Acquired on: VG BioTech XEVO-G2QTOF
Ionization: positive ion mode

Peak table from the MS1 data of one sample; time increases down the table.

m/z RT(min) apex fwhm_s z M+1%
231.052 5.04 6.1e2 4 - -
608.291 5.05 1.7e3 3 - -
255.212 5.05 1.6e3 4 - -
665.417 5.05 9.9e2 1 1 36
534.226 5.05 9.2e2 3 - -
645.397 5.05 8.1e2 1 1 48
295.243 5.05 7.0e2 3 - -
359.189 5.05 9.5e2 2 - -
823.448 5.05 8.4e2 3 - -
377.325 5.05 7.7e2 2 - -
593.297 5.05 6.6e2 1 - -
557.379 5.05 6.7e2 1 - -
435.248 5.05 5.9e2 1 - -
609.303 5.06 5.6e2 2 - -
377.321 5.06 7.2e2 1 1 24
551.232 5.06 6.7e2 3 - -
253.193 5.06 5.7e2 2 - -
313.255 5.07 1.1e3 2 - -
593.291 5.07 5.2e2 1 - -
739.338 5.07 1.1e3 2 - -
738.326 5.07 5.9e2 1 - -
738.349 5.07 6.0e2 2 - -
424.293 5.07 5.9e2 3 - -
737.333 5.07 1.8e3 3 - -
460.315 5.07 6.4e2 3 - -
453.262 5.07 5.4e2 2 - -
599.219 5.08 1.1e3 2 - -
442.302 5.08 6.1e2 2 - -
740.355 5.08 5.7e2 2 - -
624.290 5.08 1.6e3 2 - -
738.339 5.08 8.0e2 2 - -
177.054 5.08 6.8e2 4 - -
457.290 5.08 6.2e2 1 - -
469.258 5.08 5.5e2 3 - -
726.380 5.09 1.6e3 2 - -
739.349 5.09 1.4e3 3 - -
195.137 5.09 6.9e2 3 - -
567.233 5.09 1.4e3 3 - -
754.346 5.09 5.6e2 1 - -
574.288 5.09 9.5e2 3 - -
599.230 5.09 6.5e2 1 - -
423.289 5.09 1.2e3 1 - -
739.359 5.09 1.2e3 3 - -
249.150 5.09 1.2e3 3 - -
221.188 5.10 5.8e2 1 - -
459.303 5.10 8.7e2 1 - -
203.180 5.10 1.1e3 3 1 18
574.276 5.11 7.4e2 1 - -
221.192 5.11 6.5e2 1 - -
127.039 5.12 5.5e2 7 - -
459.317 5.12 9.1e2 1 - -
201.164 5.12 9.4e2 6 - -
592.285 5.12 6.2e2 1 - -
158.961 5.13 7.7e2 12 - -
455.280 5.13 5.9e2 2 - -
405.277 5.13 9.2e2 3 - -
753.342 5.13 6.7e2 1 - -
219.175 5.14 9.9e2 2 - -
255.211 5.14 1.4e3 3 - -
424.285 5.14 7.1e2 1 - -
273.222 5.14 8.0e2 3 - -
800.415 5.14 7.0e2 1 - -
765.366 5.14 6.5e2 1 - -
592.291 5.14 5.6e2 2 1 50
705.350 5.15 1.7e3 3 1 47
698.406 5.15 7.3e2 2 1 52
501.318 5.15 7.2e2 2 - -
691.366 5.15 6.4e2 1 - -
425.303 5.15 1.3e3 3 1 26
723.360 5.15 7.4e2 4 - -
459.310 5.15 1.4e3 3 - -
501.330 5.15 7.3e2 1 - -
253.194 5.15 6.9e2 2 - -
458.299 5.15 1.3e3 4 - -
187.097 5.15 7.4e2 3 - -
783.382 5.15 6.8e2 3 1 40
158.002 5.15 5.6e2 5 - -
421.274 5.16 1.6e3 3 - -
442.311 5.16 6.4e2 1 - -
405.269 5.16 5.4e2 1 - -
687.338 5.16 7.6e2 2 - -
698.421 5.16 6.7e2 2 - -
821.337 5.16 6.5e2 1 - -
765.379 5.16 6.3e2 1 1 50
442.294 5.16 6.1e2 0 - -
706.364 5.16 6.0e2 1 - -
422.277 5.16 5.5e2 2 - -
800.408 5.17 7.1e2 1 - -
421.279 5.17 1.0e3 2 - -
568.236 5.17 5.9e2 1 - -
517.317 5.18 9.2e2 4 - -
1023.289 5.18 1.4e3 3 - -
1364.048 5.18 7.0e2 1 - -
467.249 5.18 6.4e2 1 - -
469.255 5.18 5.9e2 2 - -
1364.720 5.19 1.8e3 3 1 33
549.231 5.19 5.3e2 1 - -
1364.391 5.19 1.6e3 1 1 62
549.211 5.19 6.5e2 3 - -
567.232 5.19 1.2e3 4 - -
111.020 5.19 8.5e2 4 - -
1024.551 5.19 8.2e2 2 - -
1365.053 5.19 1.4e3 3 - -
112.018 5.19 5.4e2 1 - -
1364.376 5.20 1.3e3 1 - -
549.220 5.20 6.5e2 2 - -
149.134 5.20 5.7e2 1 - -
149.131 5.20 5.2e2 3 - -
1024.292 5.20 1.6e3 3 - -
1364.409 5.20 6.1e2 3 - -
201.161 5.20 5.6e2 3 - -
467.242 5.22 1.1e3 3 1 41
464.251 5.23 7.8e2 2 - -
485.179 5.23 6.2e2 2 - -
439.279 5.23 5.2e2 2 - -
449.232 5.23 1.0e3 3 - -
609.790 5.23 8.6e2 1 - -
485.256 5.23 7.5e2 3 - -
787.312 5.23 6.1e2 2 - -
135.117 5.23 1.0e3 4 - -
277.634 5.23 8.8e2 1 - -
606.277 5.23 7.1e2 2 - -
485.250 5.23 5.8e2 4 - -
107.085 5.23 5.7e2 4 - -
1130.583 5.23 5.4e2 1 1 82
278.132 5.23 5.4e2 2 - -
1211.548 5.24 6.7e2 1 - -
265.160 5.24 1.2e3 4 - -
295.642 5.24 6.6e2 1 - -
1215.062 5.24 6.3e2 1 - -
1105.096 5.24 5.1e2 3 - -
451.249 5.24 1.0e3 1 - -
1210.518 5.24 8.1e2 1 - -
1214.057 5.24 1.5e3 2 1 32
1104.613 5.24 8.9e2 2 - -
1214.557 5.24 8.9e2 2 - -
405.189 5.24 5.6e2 2 - -
926.471 5.25 6.8e2 2 1 68
277.633 5.25 1.1e3 2 - -
585.237 5.25 6.7e2 1 - -
911.932 5.25 1.3e3 2 2 87
1170.584 5.25 6.1e2 2 - -
286.638 5.25 5.5e2 2 - -
488.273 5.25 5.2e2 2 - -
1104.351 5.25 7.8e2 2 - -
646.248 5.25 5.4e2 2 - -
543.232 5.26 8.3e2 2 - -
1111.562 5.26 8.3e2 1 - -
1204.544 5.26 1.1e3 1 2 84
572.282 5.26 8.9e2 1 1 43
572.259 5.26 8.9e2 1 - -
1212.056 5.26 9.5e2 1 - -
1104.850 5.26 8.3e2 3 - -
1114.588 5.27 1.8e3 1 - -
1204.043 5.27 7.6e2 1 - -
550.337 5.27 6.6e2 1 1 49
451.249 5.27 1.3e3 1 - -
1212.548 5.27 1.5e3 1 2 107
284.175 5.27 6.6e2 3 - -
1213.525 5.27 6.4e2 1 1 34
1209.537 5.27 9.0e2 1 - -
1210.516 5.28 7.9e2 1 - -
908.399 5.28 7.0e2 1 2 91
1072.590 5.28 5.1e2 2 - -
235.170 5.28 8.6e2 2 - -
1128.569 5.28 7.2e2 1 1 86
203.179 5.28 1.2e3 3 - -
1210.545 5.28 6.2e2 1 - -
452.250 5.28 6.1e2 2 - -
585.214 5.28 9.5e2 1 - -
484.233 5.28 7.2e2 1 - -
1192.505 5.28 6.1e2 3 - -
1209.518 5.28 1.7e3 2 - -
219.176 5.28 6.2e2 3 - -
1105.504 5.29 1.3e3 1 - -
1185.450 5.29 6.4e2 1 - -
1072.329 5.29 5.4e2 2 - -
397.134 5.29 1.1e3 1 - -
548.202 5.29 7.5e2 2 - -
1069.485 5.29 1.4e3 2 - -
433.243 5.29 5.9e2 1 - -
795.357 5.29 1.3e3 3 1 46
344.149 5.29 5.3e2 3 - -
299.169 5.30 8.9e2 1 - -
1051.474 5.30 5.5e2 2 - -
288.122 5.30 5.2e2 1 - -
397.130 5.30 1.6e3 3 1 20
201.164 5.30 7.8e2 5 - -
1165.435 5.30 6.4e2 3 1 56
281.154 5.30 5.3e2 1 - -
503.265 5.30 1.0e3 1 1 36
1070.485 5.30 9.0e2 1 - -
468.236 5.30 6.2e2 2 - -
433.238 5.30 7.9e2 3 - -
379.122 5.30 5.8e2 2 - -
1121.496 5.31 1.1e3 1 1 66
299.164 5.31 9.7e2 4 - -
469.244 5.31 9.6e2 1 - -
1067.456 5.31 6.7e2 1 - -
415.224 5.31 5.4e2 1 - -
